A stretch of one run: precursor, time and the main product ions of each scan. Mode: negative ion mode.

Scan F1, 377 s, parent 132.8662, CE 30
n | peak_mz | I
:-: | :-: | :-:
1 | 50.425 | 2
2 | 52.907 | 2
3 | 68.543 | 2
4 | 132.866 | 100

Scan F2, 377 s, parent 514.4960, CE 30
n | peak_mz | I
:-: | :-: | :-:
1 | 514.097 | 1
2 | 514.282 | 100
3 | 514.426 | 1
4 | 514.461 | 1

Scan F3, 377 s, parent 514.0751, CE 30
n | peak_mz | I
:-: | :-: | :-:
1 | 514.139 | 1
2 | 514.282 | 100
3 | 514.427 | 1
4 | 514.465 | 1

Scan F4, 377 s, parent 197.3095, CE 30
n | peak_mz | I
:-: | :-: | :-:
1 | 77.366 | 88
2 | 78.283 | 97
3 | 83.170 | 100
4 | 111.148 | 96

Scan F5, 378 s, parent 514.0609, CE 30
n | peak_mz | I
:-: | :-: | :-:
1 | 514.102 | 1
2 | 514.138 | 1
3 | 514.282 | 100
4 | 514.426 | 1
5 | 514.465 | 1
6 | 514.513 | 1

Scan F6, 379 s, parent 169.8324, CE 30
n | peak_mz | I
:-: | :-: | :-:
1 | 132.866 | 38
2 | 134.864 | 100
3 | 169.833 | 26

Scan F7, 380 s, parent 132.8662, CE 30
n | peak_mz | I
:-: | :-: | :-:
1 | 52.447 | 1
2 | 115.002 | 1
3 | 132.866 | 100

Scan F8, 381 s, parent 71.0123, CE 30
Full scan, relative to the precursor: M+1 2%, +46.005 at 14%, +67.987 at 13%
n | peak_mz | I
:-: | :-: | :-:
1 | 53.755 | 10
2 | 71.012 | 100

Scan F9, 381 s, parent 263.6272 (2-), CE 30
n | peak_mz | I
:-: | :-: | :-:
1 | 74.023 | 63
2 | 96.959 | 16
3 | 263.627 | 100
4 | 453.231 | 30
5 | 454.235 | 4

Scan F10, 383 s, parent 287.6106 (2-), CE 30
n | peak_mz | I
:-: | :-: | :-:
1 | 96.958 | 35
2 | 274.974 | 1
3 | 287.610 | 100
4 | 334.570 | 1
5 | 478.259 | 16

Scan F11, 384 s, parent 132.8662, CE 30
n | peak_mz | I
:-: | :-: | :-:
1 | 71.012 | 1
2 | 115.002 | 1
3 | 132.866 | 100

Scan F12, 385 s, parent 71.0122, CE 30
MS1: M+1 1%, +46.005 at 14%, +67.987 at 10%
n | peak_mz | I
:-: | :-: | :-:
1 | 51.098 | 7
2 | 69.410 | 6
3 | 71.012 | 100

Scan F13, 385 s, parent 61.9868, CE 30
n | peak_mz | I
:-: | :-: | :-:
1 | 61.987 | 100

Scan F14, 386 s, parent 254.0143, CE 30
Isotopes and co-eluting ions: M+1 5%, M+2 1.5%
n | peak_mz | I
:-: | :-: | :-:
1 | 61.987 | 100

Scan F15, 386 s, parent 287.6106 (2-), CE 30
n | peak_mz | I
:-: | :-: | :-:
1 | 52.140 | 3
2 | 68.000 | 3
3 | 80.085 | 3
4 | 96.959 | 41
5 | 106.072 | 3
6 | 162.203 | 4
7 | 199.987 | 4
8 | 200.005 | 7
9 | 214.238 | 4
10 | 287.610 | 100
11 | 359.704 | 3
12 | 383.595 | 3
13 | 431.391 | 3
14 | 478.261 | 16

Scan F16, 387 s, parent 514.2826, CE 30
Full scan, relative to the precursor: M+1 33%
n | peak_mz | I
:-: | :-: | :-:
1 | 148.076 | 1
2 | 187.965 | 1
3 | 273.094 | 1
4 | 514.282 | 100

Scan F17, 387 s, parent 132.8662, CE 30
n | peak_mz | I
:-: | :-: | :-:
1 | 64.609 | 1
2 | 78.632 | 1
3 | 115.002 | 2
4 | 132.866 | 100

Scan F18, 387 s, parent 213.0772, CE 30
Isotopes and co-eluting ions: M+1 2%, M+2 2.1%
n | peak_mz | I
:-: | :-: | :-:
1 | 63.961 | 6
2 | 64.969 | 13
3 | 82.965 | 1
4 | 93.052 | 1
5 | 136.042 | 1
6 | 142.003 | 2
7 | 147.099 | 6
8 | 149.115 | 9
9 | 177.902 | 4
10 | 197.016 | 8
11 | 197.039 | 2
12 | 197.991 | 2
13 | 213.077 | 100

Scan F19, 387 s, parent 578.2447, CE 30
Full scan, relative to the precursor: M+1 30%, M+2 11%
n | peak_mz | I
:-: | :-: | :-:
1 | 498.288 | 100

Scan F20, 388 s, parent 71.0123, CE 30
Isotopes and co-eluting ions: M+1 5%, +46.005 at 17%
n | peak_mz | I
:-: | :-: | :-:
1 | 56.693 | 7
2 | 71.012 | 100

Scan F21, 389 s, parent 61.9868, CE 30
n | peak_mz | I
:-: | :-: | :-:
1 | 61.987 | 100

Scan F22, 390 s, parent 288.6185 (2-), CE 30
n | peak_mz | I
:-: | :-: | :-:
1 | 65.575 | 1
2 | 87.703 | 1
3 | 96.959 | 11
4 | 111.139 | 1
5 | 137.828 | 1
6 | 144.616 | 1
7 | 175.023 | 3
8 | 199.025 | 1
9 | 202.834 | 1
10 | 288.618 | 100
11 | 299.061 | 1
12 | 480.279 | 6

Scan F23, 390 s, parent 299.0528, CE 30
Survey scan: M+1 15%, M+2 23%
n | peak_mz | I
:-: | :-: | :-:
1 | 53.369 | 92
2 | 91.780 | 85
3 | 133.995 | 98
4 | 187.685 | 100

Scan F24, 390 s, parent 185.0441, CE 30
n | peak_mz | I
:-: | :-: | :-:
1 | 97.003 | 43
2 | 99.018 | 9
3 | 114.029 | 20
4 | 125.023 | 100
5 | 140.009 | 13
6 | 142.024 | 29
7 | 185.044 | 77

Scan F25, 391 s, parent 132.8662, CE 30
n | peak_mz | I
:-: | :-: | :-:
1 | 115.002 | 1
2 | 132.866 | 100

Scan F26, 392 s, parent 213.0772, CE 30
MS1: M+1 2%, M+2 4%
n | peak_mz | I
:-: | :-: | :-:
1 | 63.961 | 5
2 | 64.969 | 13
3 | 73.919 | 1
4 | 88.009 | 1
5 | 141.000 | 1
6 | 142.004 | 1
7 | 147.099 | 5
8 | 149.115 | 9
9 | 177.901 | 2
10 | 197.990 | 2
11 | 213.077 | 100

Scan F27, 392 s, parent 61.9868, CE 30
n | peak_mz | I
:-: | :-: | :-:
1 | 61.987 | 100

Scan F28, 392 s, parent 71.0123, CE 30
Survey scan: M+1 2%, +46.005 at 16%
n | peak_mz | I
:-: | :-: | :-:
1 | 53.002 | 10
2 | 71.012 | 100

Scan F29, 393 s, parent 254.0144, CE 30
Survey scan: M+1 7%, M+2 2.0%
n | peak_mz | I
:-: | :-: | :-:
1 | 61.987 | 100

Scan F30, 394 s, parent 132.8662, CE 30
n | peak_mz | I
:-: | :-: | :-:
1 | 71.012 | 1
2 | 111.939 | 1
3 | 115.002 | 1
4 | 132.866 | 100

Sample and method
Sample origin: Homo sapiens
Acquired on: Thermo Q Exactive Plus Orbitrap
Preparation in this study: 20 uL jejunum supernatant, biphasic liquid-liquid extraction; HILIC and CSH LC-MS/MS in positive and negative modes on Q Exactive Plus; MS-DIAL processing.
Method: HILIC, negative mode
Time: time point 7
Material: jejunum lumen supernatant
Sample: factor: Time point 7
Dataset: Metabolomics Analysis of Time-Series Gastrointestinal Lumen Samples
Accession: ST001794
